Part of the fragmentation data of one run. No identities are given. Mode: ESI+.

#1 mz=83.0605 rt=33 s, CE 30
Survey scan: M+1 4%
#	mass	relative abundance %
1	83.061	100.0
2	56.050	2.2

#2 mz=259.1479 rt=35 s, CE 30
#	mass	relative abundance %
1	199.537	100.0
2	77.421	55.4
3	122.184	55.2
4	136.754	55.1
5	66.435	54.9
6	75.185	53.6
7	125.027	51.8
8	59.866	48.2
9	59.029	46.6

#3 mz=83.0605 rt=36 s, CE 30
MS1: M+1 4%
#	mass	relative abundance %
1	83.061	100.0
2	56.050	2.4

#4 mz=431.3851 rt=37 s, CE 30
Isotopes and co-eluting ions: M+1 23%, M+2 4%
#	mass	relative abundance %
1	81.070	100.0
2	95.086	59.3
3	197.135	55.8
4	205.869	37.0
5	131.087	34.3
6	129.101	33.5
7	107.086	31.1
8	69.070	27.4
9	166.891	27.0

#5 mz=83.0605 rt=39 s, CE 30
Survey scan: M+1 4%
#	mass	relative abundance %
1	83.061	100.0
2	56.050	2.1

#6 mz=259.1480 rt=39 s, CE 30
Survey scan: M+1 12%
#	mass	relative abundance %
1	96.807	100.0
2	201.721	98.8
3	83.734	94.1
4	117.282	85.9
5	80.730	85.2
6	80.082	84.1
7	67.698	83.3

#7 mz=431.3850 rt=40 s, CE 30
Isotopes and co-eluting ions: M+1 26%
#	mass	relative abundance %
1	95.086	100.0
2	228.196	94.5
3	93.070	78.2
4	81.070	68.4
5	175.148	66.3
6	176.910	52.4
7	174.151	51.2
8	53.057	50.5

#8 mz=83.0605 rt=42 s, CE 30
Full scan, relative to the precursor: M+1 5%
#	mass	relative abundance %
1	83.061	100.0
2	56.050	2.1

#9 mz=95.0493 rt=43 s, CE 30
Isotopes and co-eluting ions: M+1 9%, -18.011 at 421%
#	mass	relative abundance %
1	95.049	100.0
2	67.054	52.1

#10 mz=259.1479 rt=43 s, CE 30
#	mass	relative abundance %
1	138.961	100.0
2	57.090	93.3
3	198.262	93.1
4	108.784	84.6
5	177.209	84.5
6	62.409	84.3
7	55.908	82.3

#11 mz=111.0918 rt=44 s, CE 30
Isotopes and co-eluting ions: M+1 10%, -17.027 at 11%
#	mass	relative abundance %
1	111.092	100.0
2	70.065	22.7

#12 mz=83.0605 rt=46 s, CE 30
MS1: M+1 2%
#	mass	relative abundance %
1	83.061	100.0
2	56.050	2.1

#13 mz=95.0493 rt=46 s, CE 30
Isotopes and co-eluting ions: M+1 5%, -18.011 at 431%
#	mass	relative abundance %
1	95.049	100.0
2	67.054	25.9

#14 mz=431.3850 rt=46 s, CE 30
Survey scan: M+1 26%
#	mass	relative abundance %
1	81.070	100.0
2	95.086	95.8
3	107.085	69.8
4	175.148	68.1
5	83.086	67.7
6	173.133	64.8
7	163.148	64.5
8	228.198	57.5
9	193.160	54.2
10	423.346	53.3

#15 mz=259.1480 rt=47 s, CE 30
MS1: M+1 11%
#	mass	relative abundance %
1	200.349	100.0
2	200.368	92.6
3	139.160	72.9
4	82.548	67.2
5	154.046	66.8
6	89.676	66.1
7	248.323	63.0

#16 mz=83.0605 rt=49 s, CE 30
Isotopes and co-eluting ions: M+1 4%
#	mass	relative abundance %
1	83.061	100.0
2	56.050	2.1

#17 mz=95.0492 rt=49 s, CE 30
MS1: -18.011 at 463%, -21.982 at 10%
#	mass	relative abundance %
1	95.049	100.0
2	67.054	27.5

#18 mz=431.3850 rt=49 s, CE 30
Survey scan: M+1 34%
#	mass	relative abundance %
1	163.149	100.0
2	95.086	90.4
3	107.086	79.6
4	81.070	72.7
5	83.086	66.0
6	117.854	65.5
7	93.070	65.5
8	270.715	63.1

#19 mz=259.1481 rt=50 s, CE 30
#	mass	relative abundance %
1	234.865	100.0
2	59.964	97.4
3	67.973	95.7
4	231.889	92.3
5	95.097	90.0
6	192.173	89.9
7	157.913	89.7
8	109.066	89.4
9	123.157	87.6
10	89.877	86.9

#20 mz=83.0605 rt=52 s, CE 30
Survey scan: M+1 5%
#	mass	relative abundance %
1	83.060	100.0
2	56.050	2.4

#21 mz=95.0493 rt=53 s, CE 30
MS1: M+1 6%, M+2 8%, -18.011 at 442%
#	mass	relative abundance %
1	95.049	100.0
2	67.055	24.7

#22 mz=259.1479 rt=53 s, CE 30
#	mass	relative abundance %
1	194.282	100.0
2	79.669	80.1
3	86.260	79.7
4	96.804	73.7
5	55.313	70.1
6	50.377	63.0
7	54.037	62.6

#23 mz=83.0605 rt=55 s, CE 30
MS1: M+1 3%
#	mass	relative abundance %
1	83.061	100.0
2	56.050	2.1

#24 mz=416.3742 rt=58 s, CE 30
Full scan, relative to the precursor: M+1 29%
#	mass	relative abundance %
1	119.085	100.0
2	120.089	64.3
3	232.732	14.9
4	336.330	14.7
5	356.090	14.2
6	64.046	14.0
7	57.899	12.4

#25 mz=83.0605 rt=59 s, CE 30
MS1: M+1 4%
#	mass	relative abundance %
1	83.061	100.0
2	56.050	1.9

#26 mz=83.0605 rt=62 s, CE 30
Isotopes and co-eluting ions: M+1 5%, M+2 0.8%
#	mass	relative abundance %
1	83.060	100.0
2	56.050	2.2

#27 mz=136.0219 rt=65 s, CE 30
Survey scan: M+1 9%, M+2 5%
#	mass	relative abundance %
1	136.022	100.0
2	109.011	3.1

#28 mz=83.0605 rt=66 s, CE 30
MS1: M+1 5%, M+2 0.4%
#	mass	relative abundance %
1	83.061	100.0
2	56.050	2.1

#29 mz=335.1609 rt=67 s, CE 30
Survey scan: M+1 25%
#	mass	relative abundance %
1	130.070	100.0
2	200.954	93.3
3	79.007	87.8
4	76.983	87.2

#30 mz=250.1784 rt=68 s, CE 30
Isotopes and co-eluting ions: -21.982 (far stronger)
#	mass	relative abundance %
1	250.178	100.0
2	115.910	1.1

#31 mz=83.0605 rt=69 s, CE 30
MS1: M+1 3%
#	mass	relative abundance %
1	83.060	100.0
2	56.050	2.2

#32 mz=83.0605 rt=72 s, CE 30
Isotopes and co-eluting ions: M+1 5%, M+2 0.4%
#	mass	relative abundance %
1	83.061	100.0
2	56.050	2.0

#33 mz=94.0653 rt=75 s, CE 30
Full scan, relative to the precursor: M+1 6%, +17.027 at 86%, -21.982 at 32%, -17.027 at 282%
#	mass	relative abundance %
1	94.065	100.0
2	94.040	1.4

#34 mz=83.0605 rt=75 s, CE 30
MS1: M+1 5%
#	mass	relative abundance %
1	83.061	100.0
2	56.050	2.1

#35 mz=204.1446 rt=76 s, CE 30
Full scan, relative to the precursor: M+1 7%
#	mass	relative abundance %
1	204.145	100.0
2	144.104	14.9
3	51.034	1.1
4	116.109	0.6
5	51.037	0.6

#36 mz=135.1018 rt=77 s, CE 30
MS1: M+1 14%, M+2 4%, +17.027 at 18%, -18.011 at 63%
#	mass	relative abundance %
1	113.023	100.0

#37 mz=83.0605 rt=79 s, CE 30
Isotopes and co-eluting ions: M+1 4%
#	mass	relative abundance %
1	83.061	100.0
2	56.050	2.2

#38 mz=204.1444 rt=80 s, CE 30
#	mass	relative abundance %
1	204.145	100.0
2	144.104	13.1
3	118.065	3.5
4	56.909	1.5

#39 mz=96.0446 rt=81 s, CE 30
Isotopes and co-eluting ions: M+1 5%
#	mass	relative abundance %
1	96.045	100.0
2	68.050	3.8

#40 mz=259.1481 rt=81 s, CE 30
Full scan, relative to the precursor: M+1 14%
#	mass	relative abundance %
1	136.478	100.0
2	241.895	99.1
3	161.079	96.5
4	62.965	96.2
5	62.557	93.5
6	191.250	92.5
7	58.549	91.9
8	98.364	88.8
9	65.607	83.9
10	54.604	80.1

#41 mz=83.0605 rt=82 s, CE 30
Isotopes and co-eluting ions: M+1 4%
#	mass	relative abundance %
1	83.061	100.0
2	56.050	2.0

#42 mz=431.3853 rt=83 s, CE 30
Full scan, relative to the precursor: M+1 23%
#	mass	relative abundance %
1	95.086	100.0
2	83.086	68.4
3	287.306	50.0
4	218.810	48.1
5	76.931	47.2
6	283.275	44.2
7	408.927	43.7
8	244.797	42.2

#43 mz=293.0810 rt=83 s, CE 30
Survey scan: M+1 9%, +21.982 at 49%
#	mass	relative abundance %
1	248.554	100.0
2	76.306	92.7
3	180.626	91.3
4	117.639	87.9
5	73.589	85.3
6	61.003	80.0
7	179.052	79.8

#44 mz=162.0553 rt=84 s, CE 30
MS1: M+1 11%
#	mass	relative abundance %
1	162.055	100.0
2	162.023	1.0
3	162.096	0.7
4	162.088	0.6
5	162.081	0.6

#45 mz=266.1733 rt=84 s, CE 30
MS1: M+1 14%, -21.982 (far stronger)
#	mass	relative abundance %
1	266.173	100.0

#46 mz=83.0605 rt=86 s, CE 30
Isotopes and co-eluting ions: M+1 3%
#	mass	relative abundance %
1	83.060	100.0
2	56.050	2.3

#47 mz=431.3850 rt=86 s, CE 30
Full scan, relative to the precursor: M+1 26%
#	mass	relative abundance %
1	81.070	100.0
2	107.086	92.3
3	173.133	85.2
4	93.070	79.2
5	95.085	65.4
6	169.805	65.4
7	67.055	55.6
8	133.102	55.1

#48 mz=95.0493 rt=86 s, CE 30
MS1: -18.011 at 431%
#	mass	relative abundance %
1	67.054	100.0
2	95.049	98.1

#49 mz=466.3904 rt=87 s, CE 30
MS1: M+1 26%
#	mass	relative abundance %
1	466.388	100.0
2	157.443	15.7
3	94.777	15.1
4	52.440	15.1
5	74.975	15.0
6	103.524	13.7

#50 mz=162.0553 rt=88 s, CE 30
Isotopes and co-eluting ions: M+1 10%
#	mass	relative abundance %
1	162.055	100.0
2	61.525	1.3
3	128.784	1.2
4	99.523	1.2
5	61.013	1.1
6	53.883	1.0

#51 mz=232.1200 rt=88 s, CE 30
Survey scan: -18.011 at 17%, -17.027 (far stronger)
#	mass	relative abundance %
1	214.171	100.0
2	215.093	67.4
3	159.031	61.4
4	158.027	34.2
5	141.001	33.1
6	142.004	30.7
7	212.165	29.0
8	200.139	11.4
9	152.070	9.0
10	166.159	7.6

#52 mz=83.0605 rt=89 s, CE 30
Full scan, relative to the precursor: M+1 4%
#	mass	relative abundance %
1	83.060	100.0
2	56.050	2.1

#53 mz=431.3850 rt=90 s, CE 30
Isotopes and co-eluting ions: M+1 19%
#	mass	relative abundance %
1	95.086	100.0
2	81.070	96.1
3	67.054	83.2
4	199.801	79.8
5	199.819	69.8
6	264.853	62.9
7	70.063	51.9

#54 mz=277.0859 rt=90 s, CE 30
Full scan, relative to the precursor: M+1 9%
#	mass	relative abundance %
1	197.039	100.0
2	82.106	54.2
3	57.948	54.0
4	91.956	52.1

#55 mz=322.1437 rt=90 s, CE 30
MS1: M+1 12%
#	mass	relative abundance %
1	277.086	100.0
2	259.116	84.5
3	304.192	66.1
4	87.898	63.0
5	169.177	60.8
6	157.142	57.4
7	281.188	55.8

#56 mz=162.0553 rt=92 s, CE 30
#	mass	relative abundance %
1	162.055	100.0
2	116.107	3.0
3	156.166	1.8
4	144.102	1.6
5	138.915	1.4
6	110.045	1.3

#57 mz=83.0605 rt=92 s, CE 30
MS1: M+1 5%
#	mass	relative abundance %
1	83.060	100.0
2	56.050	2.0

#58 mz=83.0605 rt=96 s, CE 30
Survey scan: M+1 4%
#	mass	relative abundance %
1	83.061	100.0
2	56.050	2.2

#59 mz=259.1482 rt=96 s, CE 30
#	mass	relative abundance %
1	166.777	100.0
2	55.324	93.3

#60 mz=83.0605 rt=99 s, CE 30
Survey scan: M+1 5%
#	mass	relative abundance %
1	83.060	100.0
2	56.050	2.0

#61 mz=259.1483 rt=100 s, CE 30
#	mass	relative abundance %
1	146.121	100.0
2	157.416	74.9
3	149.436	73.7
4	138.180	70.5
5	65.364	65.5

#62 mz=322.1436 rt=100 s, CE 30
#	mass	relative abundance %
1	197.984	100.0
2	119.490	29.3
3	59.051	29.1
4	91.658	28.8

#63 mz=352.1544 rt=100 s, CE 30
#	mass	relative abundance %
1	132.174	100.0
2	174.725	87.5
3	64.870	83.8
4	53.970	82.9
5	102.638	80.1

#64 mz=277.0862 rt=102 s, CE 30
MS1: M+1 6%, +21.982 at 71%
#	mass	relative abundance %
1	197.038	100.0
2	199.683	40.2
3	102.481	16.6
4	105.663	16.0
5	56.951	15.9
6	73.374	15.5
7	71.805	15.4
8	56.337	15.1
9	122.541	15.1
10	74.831	14.9

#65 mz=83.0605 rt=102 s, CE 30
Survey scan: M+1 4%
#	mass	relative abundance %
1	83.060	100.0
2	56.050	2.2

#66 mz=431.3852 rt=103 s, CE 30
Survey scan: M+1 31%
#	mass	relative abundance %
1	95.086	100.0
2	81.070	94.4
3	312.295	72.3
4	83.085	67.1
5	118.110	56.7
6	67.054	56.2
7	103.851	53.1
8	175.035	53.0
9	156.990	52.1
10	146.043	51.1

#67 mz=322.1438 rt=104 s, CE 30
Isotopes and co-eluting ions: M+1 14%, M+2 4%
#	mass	relative abundance %
1	277.087	100.0
2	93.824	82.3
3	69.002	74.1
4	79.465	71.6
5	87.687	70.3

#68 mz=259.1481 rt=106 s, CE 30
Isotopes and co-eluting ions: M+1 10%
#	mass	relative abundance %
1	161.922	100.0
2	96.641	91.2
3	61.604	82.4
4	134.597	78.7
5	61.502	75.4
6	59.565	71.3

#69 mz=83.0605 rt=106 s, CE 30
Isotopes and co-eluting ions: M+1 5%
#	mass	relative abundance %
1	83.061	100.0
2	56.050	2.2

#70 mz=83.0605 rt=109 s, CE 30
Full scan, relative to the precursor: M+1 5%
#	mass	relative abundance %
1	83.061	100.0
2	56.050	2.3

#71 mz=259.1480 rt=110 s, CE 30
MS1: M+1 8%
#	mass	relative abundance %
1	199.933	100.0
2	96.495	47.1
3	130.607	41.9
4	254.656	41.9
5	84.298	39.6
6	80.463	39.2

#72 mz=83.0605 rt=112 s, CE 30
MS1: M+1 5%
#	mass	relative abundance %
1	83.061	100.0
2	56.050	2.3

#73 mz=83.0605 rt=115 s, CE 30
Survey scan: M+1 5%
#	mass	relative abundance %
1	83.061	100.0
2	56.050	1.9

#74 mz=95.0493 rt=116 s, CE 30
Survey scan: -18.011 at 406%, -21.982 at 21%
#	mass	relative abundance %
1	95.049	100.0
2	67.055	55.4

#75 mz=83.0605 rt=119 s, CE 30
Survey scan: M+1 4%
#	mass	relative abundance %
1	83.061	100.0
2	56.050	2.2

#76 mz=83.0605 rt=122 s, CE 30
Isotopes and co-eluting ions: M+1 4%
#	mass	relative abundance %
1	83.061	100.0
2	56.050	1.9

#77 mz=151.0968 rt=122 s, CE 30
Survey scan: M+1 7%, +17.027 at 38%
#	mass	relative abundance %
1	89.060	100.0

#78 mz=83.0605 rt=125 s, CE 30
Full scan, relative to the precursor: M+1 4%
#	mass	relative abundance %
1	83.061	100.0
2	56.050	2.5

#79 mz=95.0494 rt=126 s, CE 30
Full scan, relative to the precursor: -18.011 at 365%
#	mass	relative abundance %
1	95.049	100.0
2	67.055	37.3

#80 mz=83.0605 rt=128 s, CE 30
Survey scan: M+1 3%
#	mass	relative abundance %
1	83.061	100.0
2	56.050	2.4

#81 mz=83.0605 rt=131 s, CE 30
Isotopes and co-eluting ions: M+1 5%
#	mass	relative abundance %
1	83.061	100.0
2	56.050	2.0

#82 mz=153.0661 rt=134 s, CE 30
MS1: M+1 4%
#	mass	relative abundance %
1	153.066	100.0
2	110.060	1.1

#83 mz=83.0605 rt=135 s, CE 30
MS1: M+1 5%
#	mass	relative abundance %
1	83.060	100.0
2	56.050	2.2

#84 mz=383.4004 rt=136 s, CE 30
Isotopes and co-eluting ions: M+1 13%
#	mass	relative abundance %
1	152.233	100.0
2	135.449	97.3
3	146.190	94.6
4	51.663	87.8

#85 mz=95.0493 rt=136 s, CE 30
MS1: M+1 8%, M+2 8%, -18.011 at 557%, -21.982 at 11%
#	mass	relative abundance %
1	95.049	100.0
2	67.054	31.4

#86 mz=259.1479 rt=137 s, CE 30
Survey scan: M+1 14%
#	mass	relative abundance %
1	206.533	100.0
2	238.301	97.3
3	72.610	95.3
4	132.629	91.2
5	94.762	90.8
6	114.653	88.9

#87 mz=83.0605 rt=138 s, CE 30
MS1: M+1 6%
#	mass	relative abundance %
1	83.061	100.0
2	56.050	2.0

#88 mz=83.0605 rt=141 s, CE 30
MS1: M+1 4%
#	mass	relative abundance %
1	83.061	100.0
2	56.050	2.1

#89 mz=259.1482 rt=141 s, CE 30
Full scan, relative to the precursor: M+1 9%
#	mass	relative abundance %
1	119.941	100.0
2	86.277	99.2
3	144.145	99.1
4	75.470	97.5
5	80.684	96.8
6	72.960	87.8
7	72.663	86.2

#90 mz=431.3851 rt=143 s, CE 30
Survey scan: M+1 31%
#	mass	relative abundance %
1	173.133	100.0
2	228.196	97.7
3	109.102	94.5
4	332.125	92.4
5	81.070	91.9
6	97.102	86.4
7	398.248	80.3
8	83.086	79.0
9	304.185	77.1
10	95.085	74.2

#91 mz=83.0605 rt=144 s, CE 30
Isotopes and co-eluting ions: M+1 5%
#	mass	relative abundance %
1	83.061	100.0
2	56.050	2.1

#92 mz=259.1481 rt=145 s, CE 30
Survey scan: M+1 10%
#	mass	relative abundance %
1	221.375	100.0
2	93.845	96.4
3	117.435	79.7

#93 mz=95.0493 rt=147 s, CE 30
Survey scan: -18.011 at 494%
#	mass	relative abundance %
1	95.049	100.0
2	67.054	28.0

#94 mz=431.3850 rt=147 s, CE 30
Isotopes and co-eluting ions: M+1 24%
#	mass	relative abundance %
1	95.086	100.0
2	81.070	67.1
3	200.148	65.9
4	200.167	63.5
5	83.086	53.8
6	228.198	48.8
7	173.134	46.3
8	230.840	42.6
9	104.042	38.6

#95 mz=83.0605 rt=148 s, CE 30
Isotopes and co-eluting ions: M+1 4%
#	mass	relative abundance %
1	83.060	100.0
2	56.050	2.0

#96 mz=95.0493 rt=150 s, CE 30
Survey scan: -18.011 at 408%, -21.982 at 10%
#	mass	relative abundance %
1	95.049	100.0
2	67.055	51.6

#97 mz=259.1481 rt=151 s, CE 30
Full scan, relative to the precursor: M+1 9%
#	mass	relative abundance %
1	86.052	100.0
2	128.022	99.1
3	128.176	90.0
4	226.072	88.1
5	134.334	81.6
6	112.219	81.0
7	60.342	79.8

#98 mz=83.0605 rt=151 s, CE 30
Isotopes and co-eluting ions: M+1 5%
#	mass	relative abundance %
1	83.061	100.0
2	56.050	2.0

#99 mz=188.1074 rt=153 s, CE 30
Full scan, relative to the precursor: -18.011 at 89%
#	mass	relative abundance %
1	188.107	100.0
2	156.431	1.2

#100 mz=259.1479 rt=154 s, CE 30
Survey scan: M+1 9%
#	mass	relative abundance %
1	199.561	100.0
2	137.571	55.0
3	68.652	50.4
4	61.463	50.2
5	55.199	45.6

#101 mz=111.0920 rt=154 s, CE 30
#	mass	relative abundance %
1	111.092	100.0
2	70.065	22.5

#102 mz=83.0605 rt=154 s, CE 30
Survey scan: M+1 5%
#	mass	relative abundance %
1	83.061	100.0
2	56.050	2.2

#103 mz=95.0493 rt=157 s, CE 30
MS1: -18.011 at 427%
#	mass	relative abundance %
1	95.049	100.0
2	67.054	61.2

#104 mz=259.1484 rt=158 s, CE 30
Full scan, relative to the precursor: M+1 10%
#	mass	relative abundance %
1	105.321	100.0
2	112.722	93.5
3	167.363	89.3
4	75.387	88.7

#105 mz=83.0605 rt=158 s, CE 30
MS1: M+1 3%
#	mass	relative abundance %
1	83.061	100.0
2	56.050	2.1

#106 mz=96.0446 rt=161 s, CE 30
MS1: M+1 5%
#	mass	relative abundance %
1	96.045	100.0
2	79.042	27.6

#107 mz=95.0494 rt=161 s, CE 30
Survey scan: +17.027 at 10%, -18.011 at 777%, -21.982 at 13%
#	mass	relative abundance %
1	95.050	100.0
2	67.054	36.8

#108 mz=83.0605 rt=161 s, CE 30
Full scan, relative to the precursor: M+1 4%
#	mass	relative abundance %
1	83.061	100.0
2	56.050	2.3

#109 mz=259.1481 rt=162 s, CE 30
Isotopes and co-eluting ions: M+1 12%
#	mass	relative abundance %
1	199.926	100.0
2	76.434	82.1
3	52.209	77.7
4	57.874	77.2

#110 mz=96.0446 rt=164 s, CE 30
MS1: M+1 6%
#	mass	relative abundance %
1	96.045	100.0
2	79.042	26.6

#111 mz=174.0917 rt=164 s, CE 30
#	mass	relative abundance %
1	174.092	100.0
2	60.909	0.6

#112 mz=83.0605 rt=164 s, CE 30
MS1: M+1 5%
#	mass	relative abundance %
1	83.061	100.0
2	56.050	2.0

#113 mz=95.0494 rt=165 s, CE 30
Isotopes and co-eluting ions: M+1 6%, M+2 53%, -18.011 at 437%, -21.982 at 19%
#	mass	relative abundance %
1	95.050	100.0
2	67.055	21.7

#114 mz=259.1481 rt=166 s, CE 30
#	mass	relative abundance %
1	147.518	100.0
2	246.757	92.6
3	146.202	90.2
4	243.156	85.1
5	86.400	82.8
6	85.610	81.7

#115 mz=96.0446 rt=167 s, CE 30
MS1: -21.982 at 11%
#	mass	relative abundance %
1	96.045	100.0
2	79.042	25.9

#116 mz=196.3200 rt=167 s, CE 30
#	mass	relative abundance %
1	84.045	100.0
2	95.086	88.1
3	81.070	70.8

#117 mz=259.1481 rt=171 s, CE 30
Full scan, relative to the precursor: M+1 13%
#	mass	relative abundance %
1	140.046	100.0
2	126.109	98.2
3	69.742	89.4
4	79.239	89.1
5	117.311	88.4
6	87.330	88.0
7	61.707	87.0
8	120.671	85.7
9	104.162	85.3
10	121.786	76.7

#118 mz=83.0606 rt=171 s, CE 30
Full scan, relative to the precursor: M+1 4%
#	mass	relative abundance %
1	83.061	100.0
2	56.050	2.5

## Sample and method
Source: Homo sapiens
Acquired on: Thermo Q Exactive Plus Orbitrap
Method: HILIC, positive mode
Time: time point 17
Material: jejunum lumen supernatant
Sample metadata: factor: Time point 17
Study: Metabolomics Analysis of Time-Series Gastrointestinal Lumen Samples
